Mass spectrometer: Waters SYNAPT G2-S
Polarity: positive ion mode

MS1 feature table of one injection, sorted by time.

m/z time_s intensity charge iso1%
199.179 328 2.5e2 - -
126.987 328 2.2e2 - -
179.062 328 2.1e2 - -
301.073 328 2.0e2 - -
648.268 328 1.3e2 - -
347.813 328 2.5e2 - -
219.897 328 2.2e2 - -
392.815 328 1.8e2 - -
131.929 328 1.7e2 - -
293.855 328 1.4e2 - -
247.892 329 3.2e2 - -
143.958 329 2.1e2 - -
147.031 329 1.1e2 - -
182.189 329 8.2e1 - -
279.092 331 1.4e3 - -
138.990 331 2.3e2 - -
196.002 331 1.2e2 - -
133.065 332 1.0e2 - -
101.940 332 9.9e1 - -
141.983 332 4.7e2 - -
142.964 332 4.0e2 - -
97.961 332 2.5e2 - -
208.943 332 2.3e2 - -
115.964 332 1.7e2 - -
598.175 332 3.5e2 - -
191.937 332 3.5e2 - -
396.176 332 2.8e2 - -
307.862 332 2.3e2 - -
791.343 332 1.5e2 - -
225.911 332 1.4e2 - -
624.122 333 4.7e2 2 86
175.918 333 3.6e2 - -
98.984 333 3.4e2 - -
156.041 333 3.2e2 - -
275.888 333 2.0e2 - -
192.937 333 1.4e2 - -
219.053 333 3.3e2 - -
239.149 333 1.9e2 - -
193.905 333 1.6e2 - -
426.988 333 1.2e2 - -
262.856 333 2.4e2 - -
151.921 333 2.0e2 - -
635.626 333 1.8e2 - -
209.979 333 1.2e2 - -
220.933 333 1.1e2 - -
250.952 334 1.7e2 - -
218.928 334 1.6e2 - -
135.990 334 1.9e2 - -
191.933 334 1.4e2 - -
273.865 334 1.1e2 - -
184.885 334 4.3e2 - -
616.649 334 2.7e2 - -
132.004 334 2.0e2 - -
348.065 334 1.5e2 - -
196.913 334 9.7e1 - -
152.056 334 4.3e2 - -
179.926 334 2.9e2 - -
183.921 334 2.6e2 - -
240.887 334 1.4e2 - -
124.955 335 2.4e2 - -
151.922 335 2.4e2 - -
118.086 335 1.9e2 - -
225.108 335 1.9e2 - -
177.129 335 1.8e2 - -
392.812 335 1.7e2 - -
138.964 335 1.2e2 - -
192.939 335 2.9e2 - -
194.936 335 4.0e2 - -
159.100 335 3.6e2 - -
155.975 335 2.5e2 - -
232.886 335 1.6e2 - -
217.107 336 3.3e2 - -
426.990 336 2.6e2 - -
161.011 336 2.4e2 - -
189.937 336 2.1e2 - -
179.064 336 1.8e2 - -
222.959 336 1.8e2 - -
245.893 336 2.7e2 - -
262.859 336 2.6e2 - -
99.969 336 2.2e2 - -
605.274 336 2.1e2 - -
201.863 336 1.2e2 - -
182.961 337 4.1e2 - -
184.886 337 2.6e2 - -
116.973 337 2.2e2 - -
109.969 337 1.7e2 - -
167.917 337 1.4e2 - -
275.881 337 1.3e2 - -
617.142 337 1.2e2 - -
158.001 337 1.0e2 - -
112.970 337 3.5e2 - -
218.867 337 2.2e2 - -
145.034 337 1.7e2 - -
140.995 337 1.5e2 - -
153.911 337 2.6e2 - -
279.863 337 1.9e2 - -
236.938 337 1.6e2 - -
193.906 337 1.5e2 - -
280.097 338 5.4e2 - -
192.948 338 3.5e2 - -
99.971 338 1.3e2 - -
625.634 338 2.1e2 - -
156.042 338 2.1e2 - -
790.340 339 3.7e2 - -
179.928 339 2.4e2 - -
114.965 339 2.0e2 - -
179.062 340 1.8e2 - -
138.971 340 2.7e2 - -
246.858 340 2.4e2 - -
175.919 341 2.0e2 - -
224.947 341 1.4e2 - -
305.154 341 3.8e2 - -
136.061 341 3.8e2 - -
201.109 341 1.9e2 - -
617.151 341 1.8e2 - -
222.956 341 1.8e2 - -
98.972 341 1.7e2 - -
214.918 341 7.1e2 - -
225.110 341 3.8e2 - -
112.050 341 3.5e2 - -
183.112 341 1.8e2 - -
149.023 341 1.4e2 - -
225.908 341 1.1e2 - -
131.950 342 3.1e2 - -
116.975 342 2.4e2 - -
156.888 342 2.3e2 - -
217.859 342 1.9e2 - -
141.002 342 1.5e2 - -
136.931 344 1.1e3 - -
597.672 344 4.7e2 - -
142.965 344 3.4e2 - -
139.963 344 1.9e2 - -
241.883 344 3.3e2 - -
624.637 345 5.0e2 2 58
114.971 345 3.0e2 - -
143.959 345 2.5e2 - -
158.962 345 2.5e2 - -
275.887 345 1.5e2 - -
179.064 345 1.1e2 - -
184.884 345 3.8e2 - -
136.062 346 4.1e2 - -
283.174 346 3.7e2 - -
193.904 346 2.5e2 - -
161.095 346 2.1e2 - -
138.990 346 1.3e2 - -
114.091 346 3.6e2 - -
307.859 346 2.5e2 - -
261.129 346 2.2e2 - -
140.962 346 1.9e2 - -
215.125 346 1.8e2 - -
156.040 346 1.6e2 - -
190.933 347 5.9e2 - -
100.932 347 1.1e2 - -
192.940 347 4.3e2 - -
199.180 347 2.2e2 - -
179.924 347 2.0e2 - -
131.929 348 2.6e2 - -
118.086 348 2.4e2 - -
330.060 348 2.2e2 - -
195.929 348 2.0e2 - -
234.932 349 2.2e2 - -
597.677 349 4.3e2 - -
116.975 349 2.5e2 - -
138.054 350 2.0e2 - -
195.911 350 5.4e2 - -
331.845 350 1.9e2 - -
141.935 350 1.8e2 - -
429.237 350 1.8e2 - -
189.936 350 1.4e2 - -
395.673 351 5.6e2 - -
149.023 351 1.8e2 - -
140.068 351 1.6e2 - -
214.917 351 6.6e2 - -
624.127 351 6.0e2 - -
126.987 351 2.1e2 - -
98.972 351 1.6e2 - -
145.035 351 2.2e2 - -
168.065 351 1.8e2 - -
109.969 351 1.5e2 - -
106.004 352 2.4e2 - -
236.937 352 2.3e2 - -
124.955 352 2.1e2 - -
263.867 352 1.2e2 - -
98.961 352 1.1e3 - -
143.959 352 3.3e2 - -
625.138 352 1.9e2 - -
115.963 352 1.6e2 - -
177.127 353 2.8e2 - -
195.913 353 4.7e2 - -
219.897 353 1.7e2 - -
117.935 353 1.5e2 - -
194.933 354 3.3e2 - -
396.175 354 2.8e2 - -
156.041 354 1.8e2 - -
138.972 354 1.7e2 - -
624.623 355 3.4e2 - -
197.926 355 1.3e2 - -
150.947 357 2.3e2 - -
97.961 357 1.9e2 - -
89.940 357 3.4e2 - -
172.977 357 3.3e2 - -
268.908 357 2.8e2 - -
213.886 357 2.4e2 - -
155.974 357 1.7e2 - -
598.176 358 2.5e2 - -
92.966 358 1.6e2 - -
616.650 359 4.3e2 - -
115.963 359 2.4e2 - -
158.961 359 2.3e2 - -
624.631 359 5.8e2 - -
177.957 359 3.1e2 - -
624.137 359 2.9e2 - -
232.889 359 1.8e2 - -
426.988 359 1.7e2 - -
140.068 359 1.5e2 - -
141.935 359 1.5e2 - -
261.893 359 1.4e2 - -
118.087 360 3.9e2 - -
111.969 360 2.6e2 - -
218.867 360 2.5e2 - -
149.023 360 1.6e2 - -
125.986 361 4.1e2 - -
208.943 361 1.9e2 - -
98.984 361 2.8e2 - -
349.183 361 2.4e2 - -
156.042 361 1.8e2 - -
102.013 362 4.3e2 - -
109.969 362 2.1e2 - -
103.956 362 2.0e2 - -
328.203 362 1.0e2 - -
258.885 362 3.3e2 - -
135.991 362 2.4e2 - -
307.859 362 2.1e2 - -
155.973 362 1.7e2 - -
138.990 363 2.2e2 - -
625.634 364 2.7e2 - -
161.013 364 2.2e2 - -
189.936 364 1.5e2 - -
181.932 364 4.1e2 - -
213.888 364 2.2e2 - -
208.942 364 1.8e2 - -
295.837 364 1.4e2 - -
219.899 365 1.6e2 - -
144.980 365 1.6e2 - -
231.120 366 5.0e2 - -
190.933 366 4.0e2 - -
625.133 366 3.5e2 - -
131.930 366 2.4e2 - -
219.052 366 2.2e2 - -
225.107 366 1.4e2 - -
327.200 366 8.3e2 - -
616.646 366 4.1e2 - -
137.964 366 3.5e2 - -
183.113 366 1.6e2 - -
112.955 367 4.3e2 - -
194.935 367 3.5e2 - -
349.180 367 2.9e2 - -
95.973 367 2.3e2 - -
161.096 367 1.6e2 - -
141.983 367 5.2e2 - -
191.940 367 4.9e2 - -
151.922 367 3.3e2 - -
229.103 367 2.1e2 - -
246.862 367 3.3e2 - -
141.000 367 2.9e2 - -
114.969 368 2.9e2 - -
177.959 370 2.0e2 - -
133.086 370 1.9e2 - -
214.113 370 1.8e2 - -
209.928 371 3.5e2 - -
171.098 371 2.8e2 - -
116.975 371 2.6e2 - -
170.096 371 2.1e2 - -
347.816 371 1.9e2 - -
790.343 371 4.2e2 - -
181.932 371 3.7e2 - -
112.050 371 2.7e2 - -
330.056 372 1.7e2 - -
268.911 372 4.0e2 - -
174.185 372 3.3e2 - -
171.149 373 5.2e2 - -
138.971 373 2.6e2 - -
195.929 373 2.3e2 - -
222.960 373 1.7e2 - -
157.083 373 4.2e2 - -
183.921 373 2.1e2 - -
145.034 373 1.4e2 - -
519.612 374 6.0e2 3 77
348.068 374 2.9e2 - -
114.966 375 2.3e2 - -
598.177 375 2.0e2 - -
245.136 375 1.8e2 - -
624.637 375 6.9e2 - -
94.966 375 3.9e2 - -
127.979 375 2.6e2 - -
172.976 375 2.3e2 - -
214.916 375 7.3e2 - -
126.971 375 5.2e2 - -
616.647 375 4.9e2 - -
519.607 375 4.0e2 3 115
131.950 376 2.7e2 - -
161.012 376 1.9e2 - -
201.886 376 4.7e2 - -
143.958 376 2.8e2 - -
279.863 377 3.7e2 - -
140.962 377 1.4e2 - -
247.891 377 2.7e2 - -
213.109 379 1.2e3 - -
182.190 379 1.8e2 - -
145.035 379 2.3e2 - -
131.930 380 2.1e2 - -
138.990 380 1.6e2 - -
173.079 383 4.7e2 - -
791.346 383 4.1e2 - -
199.179 383 3.6e2 - -
183.921 383 2.6e2 - -
115.964 383 1.7e2 - -
217.104 383 5.6e2 - -
439.098 383 2.8e2 - -
257.098 384 5.1e2 - -
136.061 384 4.1e2 - -
217.860 384 3.1e2 - -
194.937 384 3.0e2 - -
219.898 384 2.5e2 - -
388.254 385 4.1e2 - -
601.346 385 3.4e2 - -
192.939 385 2.8e2 - -
111.968 385 2.1e2 - -
104.009 385 6.9e2 - -
182.962 385 4.3e2 - -
371.225 386 7.3e2 - -
101.964 386 1.7e2 - -
625.135 386 1.7e2 - -
136.931 387 9.7e2 - -
451.263 387 4.0e2 - -
657.044 387 3.5e2 - -
532.311 387 2.1e2 - -
172.977 388 3.1e2 - -
601.679 388 2.4e2 - -
139.987 389 9.8e2 - -
192.948 389 6.0e2 - -
89.940 389 3.4e2 - -
277.093 389 3.0e2 - -
158.962 389 1.8e2 - -
241.883 390 4.2e2 - -
280.096 390 3.3e2 - -
181.933 391 6.3e2 - -
171.149 391 4.8e2 - -
153.911 391 2.4e2 - -
127.979 391 2.2e2 - -
177.957 391 2.2e2 - -
395.675 391 6.2e2 - -
214.917 391 5.5e2 - -
231.099 392 4.1e2 - -
114.971 392 3.4e2 - -
392.814 392 2.2e2 - -
216.128 393 8.9e2 - -
151.922 393 3.4e2 - -
246.861 393 2.1e2 - -
98.985 395 2.8e2 - -
125.986 397 2.8e2 - -
97.961 398 1.7e2 - -
84.960 400 1.4e3 - -
258.884 401 3.8e2 - -
432.278 402 7.4e2 - -
182.191 402 2.6e2 - -
195.911 403 5.4e2 - -
184.884 404 3.2e2 - -
415.252 405 6.3e2 - -
443.034 406 3.5e2 - -
241.881 406 3.2e2 - -
533.630 408 7.7e2 3 89
597.674 408 4.4e2 - -
640.356 409 1.1e3 - -
102.013 410 3.3e2 - -
640.555 410 8.3e2 - -
735.852 411 7.6e2 - -
112.956 411 3.4e2 - -
624.129 413 8.2e2 - -
476.304 414 9.5e2 - -
217.104 414 5.8e2 - -
693.781 424 1.1e3 - -
985.195 428 1.4e3 - -
985.363 430 1.3e3 - -
161.096 699 1.5e3 - -
579.399 701 1.4e3 - -
381.108 706 1.4e3 - -
745.459 706 1.3e3 - -
105.069 706 8.5e2 - -
457.288 709 1.3e3 - -
105.033 711 1.4e3 - -
671.478 713 1.0e3 - -
745.475 713 9.8e2 - -
606.475 715 1.3e3 - -
271.262 715 1.0e3 - -
199.072 715 9.1e2 - -
91.054 718 1.1e3 - -
225.111 718 1.1e3 - -
806.573 718 9.5e2 - -
763.472 718 9.0e2 - -
